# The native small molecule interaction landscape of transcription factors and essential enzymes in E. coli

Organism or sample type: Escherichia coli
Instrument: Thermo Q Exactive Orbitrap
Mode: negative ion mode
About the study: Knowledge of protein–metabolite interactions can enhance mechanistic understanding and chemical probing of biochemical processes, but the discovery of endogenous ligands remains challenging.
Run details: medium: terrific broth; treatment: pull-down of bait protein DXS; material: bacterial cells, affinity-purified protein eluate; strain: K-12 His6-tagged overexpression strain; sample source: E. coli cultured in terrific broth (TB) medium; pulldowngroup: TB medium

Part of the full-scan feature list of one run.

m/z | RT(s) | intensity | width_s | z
309.170 | 495 | 5.0e4 | 30 | -
274.137 | 495 | 4.9e4 | 7 | -
343.212 | 496 | 8.3e4 | 21 | -
429.212 | 496 | 6.2e4 | 27 | -
182.045 | 496 | 5.5e4 | 57 | -
327.108 | 496 | 5.3e4 | 12 | -
401.218 | 496 | 5.3e4 | 8 | -
171.084 | 496 | 5.1e4 | 20 | -
125.899 | 497 | 9.0e4 | 28 | -
346.286 | 497 | 6.6e4 | 8 | -
371.243 | 497 | 6.4e4 | 5 | -
181.086 | 497 | 6.1e4 | 37 | -
325.129 | 497 | 5.8e4 | 43 | -
244.119 | 497 | 5.4e4 | 78 | -
289.220 | 499 | 7.4e4 | 18 | -
387.166 | 499 | 6.4e4 | 14 | -
413.217 | 499 | 6.4e4 | 31 | -
477.288 | 499 | 5.9e4 | 9 | -
179.070 | 499 | 5.8e4 | 419 | -
216.087 | 499 | 5.3e4 | 47 | -
389.218 | 500 | 1.7e5 | 40 | -
275.204 | 500 | 7.1e4 | 25 | -
383.171 | 500 | 6.7e4 | 14 | -
332.287 | 501 | 1.3e5 | 28 | -
523.473 | 501 | 1.1e5 | 8 | -
341.251 | 501 | 9.7e4 | 39 | -
271.154 | 501 | 7.6e4 | 31 | -
339.181 | 501 | 7.0e4 | 33 | -
165.054 | 502 | 6.2e4 | 42 | -
1205.732 | 503 | 1.3e5 | 5 | -
151.075 | 503 | 8.5e4 | 78 | -
255.160 | 503 | 6.1e4 | 11 | -
721.445 | 504 | 1.5e5 | 5 | -
451.379 | 504 | 1.5e5 | 5 | -
196.097 | 504 | 7.8e4 | 29 | -
359.207 | 504 | 7.1e4 | 9 | -
425.364 | 506 | 1.4e5 | 7 | -
285.207 | 506 | 8.5e4 | 16 | -
371.207 | 506 | 8.2e4 | 39 | -
303.236 | 509 | 1.6e5 | 33 | -
343.303 | 509 | 1.4e5 | 41 | -
355.340 | 509 | 1.3e5 | 21 | -
593.514 | 509 | 8.8e4 | 6 | -
185.100 | 509 | 7.6e4 | 25 | -
408.205 | 510 | 1.1e5 | 35 | -
138.969 | 510 | 8.4e4 | 9 | -
216.095 | 510 | 7.8e4 | 13 | -
401.254 | 511 | 1.2e5 | 47 | -
261.134 | 511 | 9.7e4 | 69 | -
257.066 | 511 | 8.4e4 | 6 | -
138.018 | 511 | 8.4e4 | 16 | -
325.257 | 511 | 7.6e4 | 33 | -
173.956 | 513 | 9.0e4 | 17 | -
463.238 | 514 | 1.6e5 | 41 | -
690.508 | 514 | 1.3e5 | 35 | -
244.997 | 514 | 8.5e4 | 29 | -
417.286 | 514 | 6.8e4 | 13 | -
327.236 | 515 | 1.6e5 | 49 | -
108.995 | 515 | 1.5e5 | 34 | -
420.268 | 515 | 9.1e4 | 14 | -
243.018 | 515 | 8.8e4 | 8 | -
151.987 | 515 | 8.3e4 | 37 | -
141.091 | 515 | 7.5e4 | 152 | -
169.998 | 516 | 1.5e5 | 37 | -
265.263 | 516 | 1.2e5 | 24 | -
155.001 | 516 | 1.2e5 | 67 | -
688.491 | 516 | 8.9e4 | 14 | -
415.233 | 516 | 8.9e4 | 36 | -
433.299 | 516 | 8.6e4 | 7 | -
341.124 | 516 | 7.9e4 | 10 | -
195.102 | 516 | 7.6e4 | 75 | -
375.166 | 516 | 7.4e4 | 14 | -
358.277 | 517 | 1.0e5 | 21 | -
265.035 | 518 | 1.1e5 | 13 | -
131.070 | 518 | 9.3e4 | 7 | -
409.244 | 520 | 1.7e5 | 45 | -
484.264 | 520 | 1.5e5 | 49 | -
383.352 | 520 | 1.4e5 | 12 | -
387.239 | 520 | 1.3e5 | 51 | -
377.254 | 520 | 1.3e5 | 17 | -
359.298 | 520 | 1.2e5 | 41 | -
243.051 | 520 | 1.2e5 | 64 | -
168.019 | 520 | 1.1e5 | 46 | -
283.082 | 520 | 1.1e5 | 17 | -
743.542 | 520 | 9.2e4 | 17 | -
247.118 | 520 | 8.8e4 | 8 | -
226.072 | 520 | 8.3e4 | 6 | -
216.087 | 520 | 8.3e4 | 16 | -
243.160 | 520 | 7.8e4 | 7 | -
421.281 | 522 | 1.2e5 | 33 | -
198.113 | 523 | 8.7e4 | 24 | -
482.284 | 523 | 8.5e4 | 5 | -
187.023 | 523 | 8.4e4 | 8 | -
185.100 | 523 | 8.3e4 | 6 | -
172.097 | 524 | 9.5e4 | 51 | -
169.016 | 524 | 9.0e4 | 39 | -
170.995 | 525 | 1.1e5 | 49 | -
339.181 | 525 | 7.3e4 | 13 | -
325.129 | 527 | 1.1e5 | 22 | -
325.165 | 527 | 1.1e5 | 15 | -
715.591 | 527 | 1.0e5 | 10 | -
244.118 | 527 | 9.3e4 | 8 | -
401.291 | 528 | 1.4e5 | 26 | -
477.289 | 528 | 1.3e5 | 33 | -
528.247 | 528 | 1.2e5 | 43 | -
357.319 | 528 | 1.2e5 | 42 | -
479.287 | 528 | 1.1e5 | 13 | -
339.290 | 528 | 9.9e4 | 13 | -
313.238 | 528 | 9.7e4 | 7 | -
374.272 | 529 | 1.1e5 | 28 | -
717.569 | 530 | 1.4e5 | 31 | -
299.186 | 530 | 1.3e5 | 5 | -
212.056 | 530 | 1.1e5 | 15 | -
110.023 | 530 | 1.1e5 | 13 | -
315.181 | 530 | 1.1e5 | 14 | -
227.055 | 530 | 1.1e5 | 15 | -
641.572 | 530 | 1.0e5 | 24 | -
369.155 | 530 | 9.6e4 | 54 | -
392.291 | 531 | 1.5e5 | 75 | -
470.260 | 531 | 1.5e5 | 46 | -
445.241 | 531 | 1.4e5 | 75 | -
302.985 | 531 | 1.4e5 | 43 | -
229.144 | 531 | 1.2e5 | 51 | -
503.226 | 531 | 1.2e5 | 42 | -
341.124 | 531 | 1.1e5 | 20 | -
137.985 | 531 | 1.1e5 | 9 | -
185.100 | 531 | 1.0e5 | 21 | -
178.993 | 531 | 9.3e4 | 23 | -
301.092 | 532 | 1.5e5 | 42 | -
462.295 | 532 | 1.5e5 | 56 | -
575.248 | 532 | 1.1e5 | 10 | -
138.969 | 532 | 1.1e5 | 10 | -
203.055 | 532 | 1.1e5 | 50 | -
183.011 | 532 | 1.1e5 | 13 | -
311.113 | 532 | 1.0e5 | 45 | -
415.233 | 532 | 9.7e4 | 12 | -
203.092 | 537 | 1.7e5 | 92 | -
509.241 | 537 | 1.2e5 | 9 | -
257.066 | 537 | 1.1e5 | 15 | -
355.176 | 538 | 1.4e5 | 68 | -
461.257 | 538 | 1.2e5 | 49 | -
373.150 | 538 | 1.1e5 | 23 | -
212.092 | 538 | 1.0e5 | 7 | -
198.113 | 538 | 1.0e5 | 20 | -
439.246 | 538 | 9.6e4 | 17 | -
152.985 | 539 | 1.2e5 | 80 | -
269.248 | 539 | 1.0e5 | 7 | -
283.082 | 539 | 1.0e5 | 17 | -
186.113 | 541 | 1.5e5 | 497 | -
447.260 | 541 | 1.1e5 | 24 | -
226.071 | 543 | 1.0e5 | 10 | -
311.114 | 545 | 1.2e5 | 9 | -
339.290 | 546 | 1.1e5 | 10 | -
172.097 | 546 | 1.1e5 | 14 | -
195.102 | 546 | 1.1e5 | 29 | -
265.261 | 547 | 1.7e5 | 38 | -
451.543 | 547 | 1.2e5 | 13 | -
122.023 | 547 | 1.1e5 | 20 | -
130.050 | 547 | 1.1e5 | 38 | -
467.250 | 547 | 1.1e5 | 17 | -
212.056 | 547 | 1.0e5 | 12 | -
127.002 | 547 | 9.2e4 | 7 | -
151.042 | 549 | 1.3e5 | 19 | -
216.095 | 549 | 1.3e5 | 36 | -
423.420 | 549 | 1.3e5 | 5 | -
389.181 | 549 | 1.2e5 | 39 | -
301.165 | 550 | 1.5e5 | 16 | -
180.066 | 550 | 1.1e5 | 8 | -
171.084 | 550 | 1.1e5 | 45 | -
361.186 | 550 | 9.6e4 | 8 | -
196.024 | 550 | 9.4e4 | 14 | -
369.155 | 551 | 9.4e4 | 7 | -
281.103 | 552 | 1.2e5 | 19 | -
271.155 | 552 | 1.0e5 | 19 | -
311.150 | 554 | 1.3e5 | 78 | -
603.307 | 554 | 1.1e5 | 8 | -
451.032 | 554 | 1.1e5 | 13 | -
247.118 | 554 | 1.0e5 | 16 | -
283.191 | 557 | 1.3e5 | 70 | -
613.289 | 557 | 1.2e5 | 21 | -
553.341 | 557 | 1.1e5 | 13 | -
369.240 | 557 | 1.1e5 | 38 | -
291.144 | 558 | 1.5e5 | 90 | -
158.081 | 558 | 1.2e5 | 32 | -
302.985 | 558 | 9.4e4 | 13 | -
415.233 | 558 | 8.8e4 | 6 | -
451.038 | 559 | 1.3e5 | 24 | -
479.286 | 560 | 1.3e5 | 15 | -
425.231 | 560 | 1.1e5 | 21 | -
529.287 | 560 | 1.0e5 | 13 | -
149.002 | 561 | 1.1e5 | 31 | -
675.326 | 561 | 1.0e5 | 13 | -
171.084 | 564 | 1.2e5 | 12 | -
451.549 | 565 | 1.6e5 | 13 | -
439.247 | 565 | 1.5e5 | 43 | -
165.054 | 565 | 1.4e5 | 85 | -
275.149 | 565 | 1.3e5 | 20 | -
325.165 | 565 | 1.2e5 | 8 | -
227.055 | 565 | 1.1e5 | 6 | -
229.144 | 565 | 1.0e5 | 19 | -
194.081 | 567 | 1.4e5 | 56 | -
123.007 | 567 | 1.1e5 | 36 | -
243.051 | 567 | 1.0e5 | 22 | -
179.070 | 567 | 9.4e4 | 9 | -
242.176 | 568 | 1.5e5 | 9 | -
535.348 | 568 | 1.3e5 | 29 | -
355.176 | 568 | 1.2e5 | 21 | -
231.123 | 568 | 1.2e5 | 75 | -
203.055 | 568 | 9.2e4 | 22 | -
327.108 | 571 | 1.4e5 | 19 | -
393.374 | 571 | 1.3e5 | 5 | -
180.065 | 571 | 1.3e5 | 21 | -
170.045 | 571 | 1.2e5 | 32 | -
257.066 | 571 | 1.1e5 | 32 | -
274.137 | 571 | 1.1e5 | 39 | -
124.998 | 571 | 1.0e5 | 8 | -
220.082 | 571 | 9.9e4 | 10 | -
451.553 | 572 | 1.2e5 | 12 | -
212.092 | 572 | 1.1e5 | 25 | -
690.507 | 574 | 1.6e5 | 25 | -
613.288 | 574 | 1.4e5 | 21 | -
587.255 | 574 | 1.2e5 | 17 | -
491.322 | 574 | 1.2e5 | 16 | -
201.039 | 574 | 1.2e5 | 24 | -
339.290 | 574 | 1.2e5 | 19 | -
151.075 | 574 | 1.0e5 | 7 | -
415.197 | 574 | 9.2e4 | 21 | -
305.124 | 574 | 8.8e4 | 9 | -
118.013 | 574 | 8.7e4 | 8 | -
535.312 | 575 | 1.6e5 | 51 | -
151.042 | 575 | 1.4e5 | 20 | -
325.129 | 575 | 1.2e5 | 29 | -
301.165 | 575 | 1.2e5 | 10 | -
143.047 | 576 | 1.0e5 | 9 | -
125.899 | 576 | 9.9e4 | 10 | -
413.363 | 578 | 1.3e5 | 6 | -
355.140 | 578 | 1.0e5 | 22 | -
773.651 | 579 | 1.5e5 | 6 | -
216.095 | 579 | 1.3e5 | 22 | -
541.338 | 579 | 1.3e5 | 47 | -
158.081 | 579 | 9.2e4 | 12 | -
465.271 | 580 | 1.6e5 | 17 | -
158.892 | 580 | 1.2e5 | 10 | -
341.124 | 580 | 1.2e5 | 36 | -
130.991 | 580 | 1.1e5 | 85 | -
194.045 | 580 | 1.1e5 | 19 | -
301.092 | 580 | 1.1e5 | 13 | -
405.249 | 580 | 1.0e5 | 7 | -
165.018 | 580 | 8.4e4 | 13 | -
246.106 | 580 | 8.0e4 | 12 | -
467.318 | 581 | 1.5e5 | 6 | -
198.113 | 581 | 1.3e5 | 27 | -
283.082 | 581 | 1.1e5 | 31 | -
477.342 | 581 | 1.1e5 | 13 | -
541.322 | 581 | 9.0e4 | 7 | -
226.071 | 582 | 1.3e5 | 34 | -
329.143 | 582 | 1.2e5 | 16 | -
302.984 | 582 | 9.7e4 | 7 | -
271.013 | 582 | 8.9e4 | 10 | -
163.075 | 583 | 1.1e5 | 45 | -
369.155 | 584 | 1.1e5 | 9 | -
821.456 | 588 | 1.7e5 | 18 | -
487.210 | 588 | 1.5e5 | 13 | -
479.285 | 588 | 1.0e5 | 12 | -
387.166 | 589 | 1.3e5 | 8 | -
665.297 | 589 | 1.2e5 | 9 | -
373.150 | 589 | 1.2e5 | 34 | -
659.294 | 589 | 1.1e5 | 9 | -
220.082 | 589 | 1.0e5 | 14 | -
373.045 | 589 | 9.6e4 | 7 | -
485.211 | 590 | 1.2e5 | 12 | -
283.137 | 590 | 1.0e5 | 8 | -
243.051 | 591 | 9.4e4 | 7 | -
590.301 | 593 | 1.0e5 | 16 | -
